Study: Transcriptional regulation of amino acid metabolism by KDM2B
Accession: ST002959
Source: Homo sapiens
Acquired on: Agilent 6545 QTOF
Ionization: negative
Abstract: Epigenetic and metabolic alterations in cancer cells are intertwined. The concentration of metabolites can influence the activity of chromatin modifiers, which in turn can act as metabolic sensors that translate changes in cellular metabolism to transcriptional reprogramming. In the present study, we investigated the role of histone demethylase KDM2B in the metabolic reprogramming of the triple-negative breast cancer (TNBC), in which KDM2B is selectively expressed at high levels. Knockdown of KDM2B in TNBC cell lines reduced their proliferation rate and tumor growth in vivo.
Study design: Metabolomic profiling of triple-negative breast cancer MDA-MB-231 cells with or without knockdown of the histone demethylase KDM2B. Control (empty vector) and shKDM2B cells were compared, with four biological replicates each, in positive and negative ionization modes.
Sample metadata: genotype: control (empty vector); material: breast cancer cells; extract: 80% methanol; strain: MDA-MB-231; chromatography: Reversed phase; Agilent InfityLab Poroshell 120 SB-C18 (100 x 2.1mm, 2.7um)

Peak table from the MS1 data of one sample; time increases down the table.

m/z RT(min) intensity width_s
234.030 1.44 4.2e4 4
123.007 1.44 4.1e4 16
90.026 1.44 3.8e4 5
201.001 1.46 3.8e5 5
485.101 1.46 3.7e5 6
272.910 1.46 2.7e5 3
408.977 1.46 2.4e5 3
482.961 1.46 2.3e5 14
561.977 1.46 2.3e5 6
348.973 1.46 1.6e5 3
207.050 1.46 1.6e5 17
536.991 1.46 1.5e5 3
308.887 1.46 1.1e5 4
788.034 1.46 9.6e4 3
216.019 1.46 9.4e4 5
669.048 1.46 8.9e4 2
352.032 1.46 8.8e4 3
766.053 1.46 8.7e4 3
253.987 1.46 8.2e4 4
873.991 1.46 7.2e4 3
428.914 1.46 6.8e4 3
557.936 1.46 6.2e4 6
503.959 1.46 6.0e4 14
406.932 1.46 5.6e4 3
391.016 1.47 2.8e5 5
235.026 1.47 1.8e5 5
222.983 1.47 1.6e5 3
328.872 1.47 1.5e5 3
144.029 1.47 1.5e5 5
306.890 1.47 1.2e5 4
280.942 1.47 1.0e5 3
312.929 1.47 8.6e4 3
360.008 1.47 7.6e4 3
372.932 1.47 6.9e4 5
359.005 1.47 5.6e4 6
346.021 1.47 5.6e4 3
122.023 1.47 4.1e4 16
288.054 1.48 2.3e5 3
302.049 1.48 2.2e5 3
438.947 1.48 2.1e5 4
111.019 1.48 1.8e5 6
496.905 1.48 1.0e5 4
386.831 1.48 8.6e4 3
498.903 1.48 8.0e4 3
581.913 1.48 6.9e4 6
297.070 1.48 6.5e4 3
412.999 1.48 6.3e4 4
269.959 1.48 6.1e4 4
287.057 1.48 6.0e4 3
126.018 1.48 5.6e4 4
644.989 1.48 5.0e4 8
556.860 1.48 4.0e4 3
116.034 1.49 3.6e5 3
206.001 1.49 2.8e5 4
607.911 1.49 2.6e5 10
261.963 1.49 2.4e5 4
266.005 1.49 1.9e5 4
587.030 1.49 1.9e5 20
214.032 1.49 1.5e5 2
247.976 1.49 1.5e5 4
263.960 1.49 1.4e5 4
244.022 1.49 1.3e5 4
182.021 1.49 1.1e5 4
665.870 1.49 9.0e4 7
609.909 1.49 8.0e4 10
267.066 1.49 7.9e4 3
319.921 1.49 7.7e4 4
594.878 1.49 7.4e4 11
321.918 1.49 7.0e4 4
667.868 1.49 7.0e4 10
207.836 1.49 6.9e4 10
286.070 1.49 5.7e4 5
292.827 1.49 5.4e4 6
456.076 1.49 5.0e4 8
727.869 1.49 4.8e4 4
271.992 1.49 4.7e4 3
225.986 1.49 4.3e4 3
725.826 1.49 4.2e4 5
193.814 1.49 4.0e4 4
532.444 1.49 3.9e4 9
309.977 1.49 3.8e4 6
544.936 1.49 3.8e4 5
258.873 1.49 3.7e4 8
214.883 1.50 3.3e5 4
199.804 1.50 2.9e5 6
208.844 1.50 2.5e5 6
192.033 1.50 1.8e5 3
278.830 1.50 1.5e5 5
218.873 1.50 1.5e5 6
587.927 1.50 1.4e5 12
256.876 1.50 1.2e5 8
326.760 1.50 1.2e5 5
230.899 1.50 1.0e5 4
218.035 1.50 9.7e4 8
296.889 1.50 9.0e4 6
228.064 1.50 7.8e4 10
104.034 1.50 7.6e4 7
324.762 1.50 7.3e4 5
201.801 1.50 6.8e4 6
336.788 1.50 6.3e4 4
